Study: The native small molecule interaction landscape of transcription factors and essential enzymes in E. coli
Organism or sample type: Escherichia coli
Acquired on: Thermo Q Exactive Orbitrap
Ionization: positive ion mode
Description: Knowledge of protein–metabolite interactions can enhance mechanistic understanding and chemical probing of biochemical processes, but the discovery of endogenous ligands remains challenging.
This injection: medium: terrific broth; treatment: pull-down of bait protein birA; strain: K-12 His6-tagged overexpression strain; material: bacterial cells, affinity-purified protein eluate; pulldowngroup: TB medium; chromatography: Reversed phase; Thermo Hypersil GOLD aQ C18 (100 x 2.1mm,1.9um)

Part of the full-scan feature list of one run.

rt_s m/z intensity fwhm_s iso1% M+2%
70 564.963 1.8e5 15 - -
70 466.886 1.6e5 13 - -
70 510.887 1.6e5 8 - -
70 178.158 1.4e5 15 - -
70 155.154 1.4e5 28 - -
70 565.976 9.9e4 14 - -
70 265.134 9.6e4 16 - -
71 116.143 1.4e6 19 8 -
71 356.855 1.7e5 12 - -
71 396.848 9.3e4 14 - -
71 186.221 8.6e4 17 - -
72 290.852 2.3e5 26 - -
72 158.154 1.2e5 8 - -
73 1169.871 7.9e4 11 - -
74 183.185 4.2e5 37 - -
75 330.845 1.6e5 25 - -
77 396.816 1.1e5 12 - -
78 265.361 1.1e5 38 - -
79 118.157 2.7e5 13 - -
79 224.881 2.5e5 25 - -
79 122.096 9.5e4 16 - -
80 319.894 7.6e4 11 - -
81 162.906 1.0e5 43 - -
84 184.888 3.1e5 43 - -
84 125.113 2.0e5 46 - -
85 224.086 8.5e4 16 - -
85 560.015 8.5e4 25 - -
86 120.138 8.3e4 37 - -
86 108.081 7.8e4 13 - -
87 469.147 1.5e5 22 - -
89 731.923 1.1e5 6 - -
89 531.147 9.8e4 17 - -
91 257.219 1.0e6 19 14 -
91 297.211 3.4e5 19 - -
91 282.044 9.0e4 31 - -
91 112.073 6.9e4 13 - -
92 403.175 2.0e5 20 - -
92 363.183 1.1e5 23 - -
92 260.063 1.1e5 23 - -
95 353.207 6.9e4 19 - -
96 265.131 1.3e5 71 - -
100 178.158 6.9e4 10 - -
105 164.143 1.5e5 13 - -
105 235.143 1.1e5 6 - -
111 203.242 1.0e5 8 - -
113 160.133 7.8e4 74 - -
120 326.858 7.4e4 61 - -
122 260.886 9.4e4 33 - -
122 154.922 7.3e4 45 - -
123 265.136 1.3e5 40 - -
124 203.247 3.5e5 199 - -
124 356.854 8.7e4 14 - -
125 155.920 9.3e4 67 - -
125 220.894 8.8e4 44 - -
127 144.927 5.8e5 38 - -
127 250.890 1.6e5 29 - -
128 221.891 7.2e4 68 - -
129 184.919 1.2e5 32 - -
129 290.883 1.2e5 32 - -
131 115.964 9.2e4 73 - -
132 117.147 7.8e4 17 - -
136 265.362 1.6e5 45 - -
137 157.988 1.6e5 145 - -
142 302.034 6.8e4 50 - -
146 218.082 3.3e5 79 - -
146 235.335 7.4e4 33 - -
148 118.088 1.6e5 31 - -
151 265.359 1.0e5 27 - -
151 279.084 9.1e4 27 - -
152 217.048 1.1e5 37 - -
154 177.055 2.4e5 64 - -
157 126.127 1.1e5 81 - -
159 362.194 1.6e5 69 - -
159 156.990 1.3e5 133 - -
159 265.130 1.1e5 12 - -
159 216.050 8.7e4 53 - -
159 117.959 7.0e4 78 - -
160 321.167 3.3e5 59 - -
160 261.073 7.8e4 53 - -
161 118.158 1.4e5 23 - -
161 199.073 1.0e5 68 - -
163 293.172 8.8e4 91 - -
164 492.403 2.1e5 113 34 -
168 302.100 3.7e5 85 - -
169 116.962 1.0e5 12 - -
170 164.127 2.3e5 263 - -
170 118.156 1.8e5 12 - -
170 323.163 1.4e5 56 - -
172 265.364 1.8e5 33 - -
172 709.150 1.4e5 240 - -
175 304.096 1.7e5 60 - -
175 203.242 7.4e4 38 - -
177 265.136 1.1e5 19 - -
177 235.143 8.2e4 21 - -
177 116.962 7.8e4 28 - -
178 118.088 1.9e5 21 - -
178 156.078 1.2e5 72 - -
178 364.189 8.6e4 13 - -
181 298.017 8.0e4 87 - -
183 118.156 1.8e5 14 - -
186 265.133 1.4e5 22 - -
186 235.139 7.7e4 13 - -
190 118.157 2.1e5 29 - -
196 183.185 1.6e5 42 - -
197 265.129 8.5e4 12 - -
198 150.127 2.4e5 95 - -
202 203.242 8.3e4 10 - -
204 118.088 2.0e5 14 - -
204 265.134 1.6e5 24 - -
207 469.147 1.4e5 132 - -
210 370.042 7.3e4 24 - -
214 118.089 2.0e5 8 - -
216 265.136 1.1e5 12 - -
218 118.157 1.9e5 13 - -
218 265.360 1.4e5 10 - -
218 204.250 8.5e4 23 - -
218 235.331 8.4e4 14 - -
219 265.130 1.1e5 12 - -
223 531.148 7.3e4 86 - -
224 118.088 2.1e5 9 - -
224 265.133 1.6e5 15 - -
228 116.143 2.2e5 101 - -
229 170.177 2.5e5 24 - -
229 158.985 7.5e4 27 - -
232 199.216 4.9e5 42 18 -
233 118.088 2.3e5 22 - -
234 118.158 1.4e5 4 - -
237 118.157 2.2e5 15 - -
237 235.335 1.1e5 14 - -
248 118.156 2.1e5 13 - -
248 203.242 1.2e5 20 - -
260 118.088 2.0e5 6 - -
265 525.083 7.6e4 10 - -
268 118.088 2.6e5 27 - -
268 235.141 1.5e5 31 - -
268 389.282 1.2e5 10 - -
268 1391.374 7.4e4 65 - -
268 319.167 7.3e4 6 - -
270 118.158 2.4e5 8 - -
273 118.156 2.1e5 28 - -
275 178.158 1.9e5 19 - -
275 235.140 1.1e5 11 - -
276 118.088 2.4e5 10 - -
282 403.176 3.3e5 130 - -
283 369.313 1.6e5 9 - -
284 298.215 1.3e5 29 - -
287 363.183 2.7e5 105 - -
287 265.364 1.4e5 11 - -
287 164.143 1.3e5 28 - -
289 265.130 9.8e4 9 - -
289 235.139 8.9e4 9 - -
291 118.157 2.7e5 31 - -
291 265.361 1.5e5 20 - -
291 377.178 7.3e4 29 - -
292 235.331 9.5e4 10 - -
292 204.251 7.6e4 36 - -
297 480.298 1.2e5 64 - -
299 118.155 1.1e5 11 - -
302 118.087 1.5e5 22 - -
305 186.221 7.1e4 48 - -
310 203.242 9.2e4 22 - -
311 265.366 1.2e5 18 - -
315 183.149 1.2e5 10 - -
316 265.134 1.5e5 40 - -
316 300.264 1.3e5 14 - -
319 323.181 7.6e4 23 - -
320 118.157 2.7e5 39 - -
320 235.335 1.4e5 14 - -
321 118.090 2.0e5 8 - -
326 118.155 1.5e5 8 - -
329 397.136 1.1e5 44 - -
330 363.147 7.4e4 41 - -
332 383.329 1.6e5 6 - -
332 265.365 1.4e5 24 - -
335 116.143 6.2e6 10 7 -
335 279.263 1.5e5 18 - -
339 141.107 2.2e5 48 - -
339 235.336 1.2e5 10 - -
339 265.135 1.1e5 10 - -
339 536.234 1.1e5 52 - -
339 419.118 8.2e4 22 - -
343 265.132 1.5e5 30 - -
344 118.088 3.3e5 29 - -
344 246.068 2.3e5 37 - -
344 235.141 2.0e5 51 - -
344 234.917 9.7e4 28 - -
345 480.298 1.2e5 42 - -
345 192.174 7.2e4 28 - -
346 186.109 1.7e5 41 - -
346 469.147 8.6e4 31 - -
348 140.104 3.1e6 50 - -
348 180.096 4.5e5 38 - -
348 178.158 2.9e5 27 - -
349 297.211 7.6e5 52 - -
349 118.156 2.9e5 15 - -
349 363.183 2.8e5 37 - -
349 146.153 1.0e5 15 - -
349 218.189 7.2e4 18 - -
349 459.111 7.0e4 41 - -
350 128.953 6.4e5 34 - -
350 403.176 2.4e5 32 - -
350 286.060 2.3e5 24 - -
350 274.909 7.3e4 18 - -
353 124.109 2.7e5 38 - -
359 342.197 9.2e4 23 - -
359 242.284 8.7e4 4 - -
362 287.232 8.0e4 8 - -
367 118.088 3.1e5 25 - -
367 235.143 1.6e5 22 - -
368 120.138 7.8e4 21 - -
368 377.178 7.1e4 8 - -
371 386.373 1.5e5 6 - -
373 324.169 9.4e4 9 - -
374 317.219 9.1e4 16 - -
376 397.345 1.7e5 8 - -
376 265.361 1.5e5 46 - -
376 209.201 1.4e5 31 - -
378 267.246 1.1e5 6 - -
379 516.315 9.7e4 15 - -
383 445.125 7.3e4 14 - -
384 321.183 1.8e6 86 18 -
384 397.136 9.1e4 24 - -
388 118.089 3.3e5 19 - -
389 366.149 2.3e5 63 - -
389 363.147 2.1e5 89 - -
392 124.109 1.0e5 32 - -
393 369.150 2.0e5 63 - -
393 141.102 1.2e5 42 - -
394 425.376 5.0e5 7 - -
396 268.256 2.4e5 101 - -
397 180.097 9.8e4 48 - -
398 458.338 3.1e5 7 - -
398 1067.416 7.8e4 325 - -
399 235.145 1.7e5 6 - -
399 120.138 8.7e4 9 - -
401 118.156 4.3e5 16 - -
401 235.332 3.0e5 60 - -
401 192.174 1.1e5 40 - -
401 483.381 8.6e4 20 - -
403 367.148 5.0e5 69 - -
403 160.133 9.5e4 35 - -
406 425.376 2.9e6 5 24 -
406 441.371 5.8e5 4 - -
406 337.178 7.3e4 7 - -
408 118.087 3.2e5 9 - -
409 534.354 2.0e5 5 - -
409 550.268 1.9e5 7 - -
409 403.109 1.0e5 45 - -
413 365.147 4.0e5 52 - -
413 329.246 7.5e4 14 - -
413 186.110 7.0e4 20 - -
414 116.143 2.7e6 52 - -
414 578.380 3.2e5 6 - -
414 265.135 1.1e5 6 - -
415 397.110 7.2e4 35 - -
417 118.157 4.9e5 16 - -
417 622.406 1.3e5 6 - -
417 265.365 1.1e5 16 - -
418 359.134 9.5e4 7 - -
418 877.816 7.3e4 19 - -
419 379.126 8.2e4 19 - -
420 319.167 2.4e5 97 - -
420 368.151 9.9e4 52 - -
420 118.225 8.1e4 27 - -
420 362.133 8.1e4 32 - -
420 400.109 7.6e4 19 - -
422 364.148 3.2e5 62 - -
422 337.178 7.4e4 11 - -
423 381.127 1.4e5 19 - -
423 547.413 1.2e5 10 - -
424 361.149 3.0e5 52 - -
424 117.147 2.1e5 38 - -
425 403.109 1.2e5 7 - -
425 545.434 8.2e4 6 - -
427 202.216 7.3e4 11 - -
429 343.295 1.2e6 6 24 -
429 460.410 9.2e5 6 28 -
429 444.415 5.3e5 5 - -
429 118.156 4.7e5 12 - -
429 1067.353 1.6e5 407 - -
429 118.020 1.0e5 10 - -
431 363.131 1.2e5 39 - -
435 469.403 2.4e8 5 28 3
435 485.397 5.7e7 5 28 3
435 501.392 2.0e7 5 27 4
435 501.408 8.3e6 6 31 9
435 517.402 2.1e6 7 36 -
435 533.397 1.1e6 6 29 -
435 523.373 5.1e5 8 32 -
435 390.264 4.7e5 4 - -
435 441.370 4.5e5 6 - -
435 789.529 3.7e5 4 - -
435 475.613 1.8e5 5 - -
435 255.219 1.4e5 13 - -
435 232.087 1.2e5 39 - -
436 118.088 6.3e5 29 - -
436 574.263 3.5e5 5 - -
436 118.259 1.6e5 34 - -
436 666.432 1.5e5 6 - -
439 409.161 1.0e6 5 - -
439 365.133 1.2e5 57 - -
440 488.299 2.9e6 5 32 -
440 525.428 1.2e6 4 - -
440 526.276 8.1e5 5 - -
440 504.294 6.5e5 5 - -
440 710.459 1.4e5 11 - -
440 192.174 1.3e5 25 - -
441 798.510 1.5e5 6 - -
441 527.423 1.4e5 8 - -
442 118.157 6.3e5 22 11 -
443 515.423 1.4e7 7 34 4
443 531.418 3.3e6 7 32 -
443 547.412 1.9e6 7 35 -
443 468.331 1.4e5 58 - -
445 513.428 7.6e5 5 - -
445 569.394 2.3e5 7 - -
445 877.775 1.5e5 132 - -
445 297.211 1.3e5 12 - -
445 381.127 9.4e4 8 - -
446 258.223 5.2e5 47 - -
446 290.268 1.3e5 5 - -
448 118.225 1.1e5 26 - -
449 141.107 1.6e5 63 - -
449 541.438 1.5e5 11 - -
449 293.243 1.4e5 57 - -
451 477.379 2.2e6 5 27 -
451 493.374 5.4e5 5 - -
451 466.295 1.1e5 6 - -
452 583.410 5.1e5 8 38 -
452 121.130 8.8e4 13 - -
452 484.325 8.0e4 7 - -
452 363.131 7.3e4 8 - -
453 529.439 5.7e7 8 34 4
453 545.433 1.4e7 8 34 5
453 561.428 9.1e6 8 37 4
453 497.433 2.6e6 5 32 -
453 488.313 1.4e6 5 31 -
453 513.428 7.9e5 5 28 -
453 504.307 3.6e5 5 - -
453 548.432 1.9e5 6 - -
453 601.481 1.6e5 6 - -
453 425.376 9.6e4 18 - -
454 488.441 4.6e5 5 - -
454 371.326 3.7e5 5 - -
454 472.446 1.9e5 5 - -
454 118.020 1.3e5 37 - -
455 516.331 3.0e6 5 37 -
455 532.326 7.4e5 5 - -
457 689.533 8.7e5 4 35 -
457 164.143 1.1e5 26 - -
458 733.559 6.7e5 4 - -
458 203.243 1.7e5 27 - -
459 777.585 4.6e5 5 - -
459 279.263 3.6e5 67 - -
459 1067.410 1.2e5 11 - -
460 543.454 1.1e7 8 36 6
460 559.449 3.0e6 8 38 5
460 575.444 2.6e6 8 40 9
460 118.089 7.9e5 20 - -
460 546.454 1.2e5 5 - -
460 105.138 1.2e5 54 - -
461 319.190 2.3e5 7 - -
461 597.425 2.1e5 7 - -
463 333.204 1.5e5 8 - -
463 155.154 1.3e5 84 - -
464 541.460 3.4e6 5 32 -
464 557.454 8.4e5 4 - -
466 257.219 3.7e6 49 - -
466 118.156 8.7e5 14 - -
466 238.246 2.4e5 55 - -
466 117.986 2.0e5 33 - -
466 293.242 1.2e5 14 - -
466 258.216 1.1e5 14 - -
467 203.244 1.0e5 14 - -
467 390.286 8.8e4 8 - -
469 677.536 1.5e6 5 49 -
469 118.088 9.0e5 8 - -
469 709.526 8.7e5 5 - -
469 693.531 8.5e5 5 - -
469 235.143 5.2e5 43 - -
469 141.107 1.9e5 10 - -
470 242.283 1.1e7 14 17 2
470 585.486 2.3e6 5 44 -
470 545.452 1.0e5 8 - -
472 118.089 8.0e5 12 - -
472 525.465 5.9e5 5 - -
473 629.512 1.1e6 5 - -
473 503.399 2.2e5 7 - -
474 673.538 5.4e5 4 - -
474 292.274 2.6e5 18 - -
474 234.854 1.0e5 16 - -
478 118.088 9.4e5 6 - -
478 141.102 1.9e5 12 - -
479 117.147 1.3e5 13 - -
482 518.406 1.8e5 42 - -
482 292.180 1.4e5 11 - -
482 425.376 1.0e5 17 - -
483 353.207 2.5e5 60 - -
483 249.253 1.8e5 10 - -
483 118.224 1.5e5 30 - -
